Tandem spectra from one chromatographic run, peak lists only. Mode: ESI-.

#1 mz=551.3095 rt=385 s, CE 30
(393.1975 1),
(493.2314 12),
(494.2339 2),
(511.2400 2),
(551.3094 100)

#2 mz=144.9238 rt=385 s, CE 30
(41.9367 3),
(84.0003 3),
(100.9340 100)

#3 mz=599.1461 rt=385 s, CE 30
(112.1237 46),
(222.2249 46),
(393.0918 62),
(426.0153 47),
(433.1049 57),
(552.3116 100),
(553.3104 88)

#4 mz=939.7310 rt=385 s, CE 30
(100.9339 96),
(101.9337 89),
(101.9574 99),
(101.9659 91),
(510.7279 100),
(545.4938 98)

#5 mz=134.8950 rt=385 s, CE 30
(134.8686 2),
(134.8951 100),
(134.9166 1),
(134.9221 1),
(134.9392 1)

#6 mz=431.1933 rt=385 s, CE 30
(162.9168 10),
(174.1527 5),
(177.9035 8),
(178.9122 25),
(282.9973 7),
(286.9877 5),
(413.1831 9),
(414.1928 5),
(431.1941 100)

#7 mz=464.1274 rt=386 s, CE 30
(61.9886 100),
(151.0254 6),
(152.1686 5),
(405.2333 59),
(406.2347 40),
(419.2499 10),
(422.2254 6),
(438.3105 6),
(441.2536 6)

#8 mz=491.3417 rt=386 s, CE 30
(423.2173 5),
(433.2644 100),
(434.2673 14)

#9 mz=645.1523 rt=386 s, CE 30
(116.9292 16),
(152.9966 16),
(255.2337 24),
(319.0543 10),
(339.0638 18),
(359.0701 29),
(379.0777 35),
(381.2082 7),
(397.2033 11),
(399.0824 54),
(409.2047 19),
(419.0901 53),
(420.0923 6),
(439.0969 22),
(441.1948 15),
(459.1023 29),
(479.1078 38),
(499.1188 6),
(511.1717 24),
(512.1730 54),
(513.1661 35),
(627.5222 100)

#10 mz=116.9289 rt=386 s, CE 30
(99.9260 2),
(116.9289 100)

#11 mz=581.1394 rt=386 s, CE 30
(62.4826 95),
(63.3050 100),
(78.5324 89),
(79.8502 92),
(159.7191 89)

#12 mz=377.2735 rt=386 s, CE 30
(130.2761 100),
(316.6536 90)

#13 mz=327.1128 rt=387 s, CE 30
(57.5109 87),
(67.6112 100),
(174.6810 87),
(221.0283 82)

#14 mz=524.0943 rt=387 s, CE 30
(61.9886 48),
(126.8733 2),
(209.9678 3),
(391.2352 100),
(392.2368 28),
(469.2135 4)

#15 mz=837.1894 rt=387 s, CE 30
(116.9295 8),
(283.2625 9),
(391.0551 9),
(411.0619 17),
(431.0674 30),
(451.0750 41),
(471.0819 52),
(472.0867 8),
(491.0886 63),
(511.0961 71),
(531.1020 83),
(532.1028 9),
(551.1082 100),
(552.1097 11),
(571.1157 78),
(572.1218 8),
(591.1222 36),
(611.1276 57),
(631.1351 63),
(632.1399 6),
(651.1406 16),
(786.6671 12)

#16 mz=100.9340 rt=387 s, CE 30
(73.0296 1),
(100.9340 100)

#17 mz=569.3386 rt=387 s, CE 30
(391.2351 100),
(392.2367 12),
(505.3210 2),
(523.3381 4)

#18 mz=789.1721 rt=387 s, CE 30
(116.9290 65),
(152.9961 34),
(255.2340 59),
(279.2314 33),
(281.2499 100),
(283.2664 45),
(284.2687 24),
(337.0413 24),
(552.9543 24)

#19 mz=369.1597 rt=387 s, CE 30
(66.9509 14),
(168.9893 100),
(209.0679 35),
(218.9854 19),
(323.1543 68),
(323.3338 52)

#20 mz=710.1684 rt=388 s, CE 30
(116.9292 10),
(122.8615 6),
(130.0883 16),
(237.1237 6),
(323.2722 13),
(388.9716 7),
(406.3441 35),
(407.3486 8),
(424.3557 100),
(425.2802 11),
(425.3546 12),
(454.3659 7),
(463.0944 8),
(541.2598 13),
(583.3035 8),
(663.5084 52),
(664.5128 21)

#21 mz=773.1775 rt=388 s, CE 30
(116.9292 19),
(168.0436 10),
(178.8849 9),
(196.8951 17),
(281.2491 100),
(281.2876 6),
(282.2531 14),
(283.2647 36),
(309.2809 10),
(367.0537 6),
(387.0631 6),
(407.0704 13),
(427.0748 15),
(447.0831 21),
(467.0905 28),
(487.0957 35),
(507.1029 35),
(527.1089 32),
(547.1117 16),
(567.1208 24),
(587.1312 26),
(641.0016 11)

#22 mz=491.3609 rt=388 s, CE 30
(423.2190 4),
(433.2646 100),
(434.2662 13)

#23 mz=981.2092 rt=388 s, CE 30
(103.0406 26),
(116.9289 28),
(449.0386 25),
(451.0423 22),
(469.0466 24),
(471.0489 25),
(491.0514 39),
(509.0699 24),
(511.0548 55),
(531.0685 37),
(555.0856 29),
(575.0889 57),
(595.0988 74),
(615.1098 90),
(635.1110 100),
(655.1191 62),
(675.1302 54),
(695.1380 41),
(715.1368 63),
(735.1395 69),
(736.1501 28),
(755.1498 64)

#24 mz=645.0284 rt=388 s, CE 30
(116.9294 11),
(152.9961 17),
(241.2179 7),
(255.2341 20),
(319.0578 13),
(339.0635 22),
(359.0710 23),
(379.0735 29),
(381.2113 7),
(399.0817 66),
(409.2019 28),
(419.0895 41),
(425.1969 10),
(439.0963 18),
(441.2000 7),
(459.1000 27),
(479.1085 39),
(511.1696 22),
(512.1713 72),
(513.1683 36),
(573.3939 7),
(627.5228 100)

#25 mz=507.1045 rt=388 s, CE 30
(107.0926 2),
(253.2180 5),
(276.3089 3),
(292.7129 3),
(310.6705 2),
(329.0034 7),
(347.0119 3),
(461.0141 6),
(461.0983 100),
(462.0991 15)

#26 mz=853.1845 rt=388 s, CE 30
(134.8952 14),
(166.9724 10),
(178.8820 10),
(196.8954 12),
(283.2649 51),
(303.2333 100),
(414.6682 11)

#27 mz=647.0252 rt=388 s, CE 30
(78.9597 10),
(152.9967 22),
(255.2340 94),
(346.9219 56),
(388.9683 100),
(389.9697 12),
(461.0104 28),
(469.2131 21),
(503.0570 13),
(583.3036 10),
(628.5269 16)

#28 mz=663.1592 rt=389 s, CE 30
(241.2187 24),
(294.3636 16),
(367.2956 25),
(406.3459 52),
(407.3305 26),
(424.3561 100),
(512.1730 32),
(513.1732 49)

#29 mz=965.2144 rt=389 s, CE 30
(459.0628 10),
(479.0677 23),
(499.0763 28),
(519.0810 35),
(539.0892 46),
(559.0958 70),
(579.1021 86),
(580.1056 12),
(599.1088 100),
(600.1139 15),
(619.1151 94),
(620.1175 15),
(639.1212 88),
(640.1227 12),
(659.1268 62),
(660.1282 10),
(679.1328 43),
(699.1413 40),
(719.1470 62),
(720.1475 10),
(739.1537 48),
(759.1615 13)

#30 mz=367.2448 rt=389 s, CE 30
(125.1564 90),
(133.9342 100),
(249.8481 87)

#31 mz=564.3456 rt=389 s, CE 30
(100.9613 4),
(102.0920 2),
(230.1291 2),
(279.2354 2),
(394.8510 3),
(490.9860 2),
(564.3451 100)

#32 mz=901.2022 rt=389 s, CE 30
(116.9290 13),
(435.0623 21),
(455.0699 19),
(475.0757 36),
(495.0815 55),
(515.0899 72),
(535.0962 71),
(536.1021 10),
(555.1019 96),
(556.1099 15),
(575.1078 92),
(595.1148 100),
(596.1184 15),
(615.1207 82),
(635.1281 59),
(655.1353 42),
(675.1411 75),
(695.1475 40),
(734.5231 13),
(735.5256 19),
(863.5839 17),
(864.5865 20)

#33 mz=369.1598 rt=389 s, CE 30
(61.0472 96),
(80.0194 91),
(220.0298 94),
(259.0776 100),
(261.0577 96)

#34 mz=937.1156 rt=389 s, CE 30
(100.9340 100),
(144.9244 26),
(351.1836 6),
(368.0057 8),
(898.4778 8)

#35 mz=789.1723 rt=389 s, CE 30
(94.0210 24),
(116.9291 100),
(128.0016 27),
(152.9969 37),
(162.0172 24),
(211.8599 23),
(255.2348 27),
(281.2498 70),
(283.2644 41),
(284.2693 28),
(431.1954 35),
(524.1038 28),
(544.1039 27),
(730.5702 26)

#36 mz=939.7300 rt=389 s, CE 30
(111.3564 55),
(116.9289 100),
(169.0009 63),
(517.2693 56)

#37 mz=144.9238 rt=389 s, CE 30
(58.4731 3),
(66.5009 3),
(71.2418 3),
(72.5176 3),
(100.9339 100),
(110.7024 3),
(125.9573 3)

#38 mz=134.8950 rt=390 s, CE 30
(134.0478 1),
(134.8686 2),
(134.8951 100),
(134.9165 1),
(134.9221 1),
(134.9397 1)

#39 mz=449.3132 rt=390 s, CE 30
(116.9854 26),
(270.0359 32),
(271.0339 100),
(331.2785 25)

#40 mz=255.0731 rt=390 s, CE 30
(63.1194 71),
(69.2493 84),
(115.7412 82),
(158.5330 89),
(183.8481 100)

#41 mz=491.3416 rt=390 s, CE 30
(423.2185 2),
(433.2646 100),
(434.2667 12)

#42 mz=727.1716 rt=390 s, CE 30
(78.9596 22),
(133.1691 19),
(152.9970 41),
(229.8828 17),
(279.2328 100),
(281.2507 45),
(282.2496 23),
(311.2956 80),
(383.3545 23),
(441.0923 23),
(481.1118 20),
(521.1147 29),
(654.3408 19),
(680.6218 45)

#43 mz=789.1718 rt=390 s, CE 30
(116.9289 89),
(255.2339 100),
(279.2349 42),
(281.2495 85),
(283.2662 41),
(284.2690 42),
(431.1964 30),
(523.0919 30)

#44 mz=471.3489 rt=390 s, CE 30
(61.9886 2),
(235.1940 1),
(429.9534 1),
(471.3431 100)

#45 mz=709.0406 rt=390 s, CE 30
(165.0967 10),
(274.8831 20),
(275.8826 11),
(383.0660 15),
(388.9672 27),
(390.9676 17),
(403.0764 15),
(406.3445 41),
(423.0859 18),
(424.3553 100),
(425.2780 16),
(443.0883 34),
(444.3412 11),
(463.0960 37),
(483.0990 22),
(523.1169 26),
(541.2562 15),
(583.3074 23),
(591.3515 11),
(663.5139 50)

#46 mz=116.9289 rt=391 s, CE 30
(99.9261 2),
(116.9289 100)

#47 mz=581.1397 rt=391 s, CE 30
(77.3941 74),
(81.3102 100),
(95.1245 78),
(216.4424 67),
(225.0060 74),
(266.7364 84),
(359.5083 78)

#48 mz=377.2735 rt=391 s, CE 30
(84.0119 97),
(150.0660 100),
(183.9539 98),
(196.4652 87)

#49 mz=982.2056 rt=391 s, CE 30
(116.9286 85),
(134.8945 73),
(255.2356 100),
(376.8695 69),
(881.7522 73),
(944.9362 74)

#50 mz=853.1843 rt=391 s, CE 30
(91.0074 10),
(154.9973 11),
(178.0182 11),
(196.8942 19),
(283.2657 32),
(303.2328 100),
(454.9647 12),
(527.0892 17),
(547.0948 14),
(549.0993 11),
(567.1048 16),
(695.8747 14)

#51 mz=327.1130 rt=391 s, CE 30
(52.2662 85),
(60.7462 94),
(77.0935 100),
(95.1423 89),
(95.1768 89),
(124.5049 97),
(149.1736 90)

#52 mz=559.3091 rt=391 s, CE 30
(123.0091 59),
(155.8949 56),
(391.2375 100),
(559.3115 80)

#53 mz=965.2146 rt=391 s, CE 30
(480.0761 21),
(500.0736 37),
(520.0856 49),
(540.0930 63),
(541.5379 17),
(560.0994 76),
(580.1089 61),
(581.1115 21),
(599.1105 23),
(600.1113 92),
(601.1123 45),
(620.1177 100),
(621.1183 32),
(640.1220 83),
(641.1306 40),
(660.1338 62),
(680.1357 48),
(700.1492 44),
(720.1498 45),
(721.1641 20),
(740.1561 45)

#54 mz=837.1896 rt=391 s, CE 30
(116.9293 14),
(241.2178 9),
(281.2512 9),
(283.2645 21),
(284.2679 11),
(411.0630 17),
(431.0719 31),
(451.0752 43),
(471.0826 62),
(491.0887 79),
(511.0953 86),
(512.1002 10),
(531.1025 92),
(551.1086 100),
(552.1144 11),
(571.1140 71),
(591.1229 42),
(611.1270 55),
(631.1348 64),
(632.1410 8),
(651.1389 28),
(786.6661 16)

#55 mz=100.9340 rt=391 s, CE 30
(53.0724 1),
(73.0297 1),
(100.9340 100)

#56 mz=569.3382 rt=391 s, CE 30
(391.2353 100),
(392.2369 12),
(505.3255 3),
(523.3423 4)

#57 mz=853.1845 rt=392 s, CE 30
(134.8951 13),
(196.8954 30),
(259.2438 9),
(283.2646 44),
(303.2335 100),
(381.0360 9),
(401.0414 14),
(421.0474 14),
(441.0536 15),
(461.0623 10),
(507.0859 10),
(527.0909 15),
(528.0959 10),
(547.0938 19),
(548.1031 15),
(567.1019 19),
(568.1025 13),
(587.1118 15),
(588.1117 9),
(627.1277 11),
(628.1327 11),
(647.1301 11)

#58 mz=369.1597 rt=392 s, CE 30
(100.4742 89),
(185.6123 100),
(325.1917 95)

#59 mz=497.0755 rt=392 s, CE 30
(71.0965 35),
(100.9340 42),
(105.9554 32),
(211.9088 35),
(461.1033 100)

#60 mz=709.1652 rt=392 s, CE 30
(130.0881 14),
(274.8809 23),
(323.2726 10),
(363.0636 15),
(383.0699 22),
(388.9681 37),
(389.9682 16),
(390.9665 19),
(403.0765 33),
(406.3453 41),
(423.0837 34),
(424.3553 100),
(425.2800 14),
(443.0897 54),
(463.0971 43),
(483.1036 25),
(503.1194 18),
(523.1163 45),
(541.2518 35),
(543.1216 13),
(583.3000 32),
(663.5089 62)

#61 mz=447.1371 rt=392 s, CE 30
(57.4151 4),
(62.5811 5),
(64.6653 4),
(66.5270 4),
(136.6743 4),
(260.3803 5),
(269.0345 100)

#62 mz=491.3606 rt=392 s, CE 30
(433.2645 100),
(434.2659 13)

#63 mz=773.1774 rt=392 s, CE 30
(116.9293 12),
(168.0435 8),
(178.8845 10),
(196.8955 17),
(281.2495 100),
(281.2882 6),
(282.2538 12),
(283.2649 23),
(284.2666 3),
(309.2799 7),
(407.0695 7),
(427.0763 11),
(447.0828 7),
(467.0886 15),
(487.0919 20),
(507.0992 15),
(527.1087 11),
(547.1125 8),
(567.1240 11),
(587.1312 11),
(641.0007 10)

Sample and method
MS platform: Thermo Orbitrap Exploris 120
Material: sterilized milk culture
Method: negative ion mode
Strain: isolate GR1
Treatment: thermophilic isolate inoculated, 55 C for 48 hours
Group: thermophile
Sample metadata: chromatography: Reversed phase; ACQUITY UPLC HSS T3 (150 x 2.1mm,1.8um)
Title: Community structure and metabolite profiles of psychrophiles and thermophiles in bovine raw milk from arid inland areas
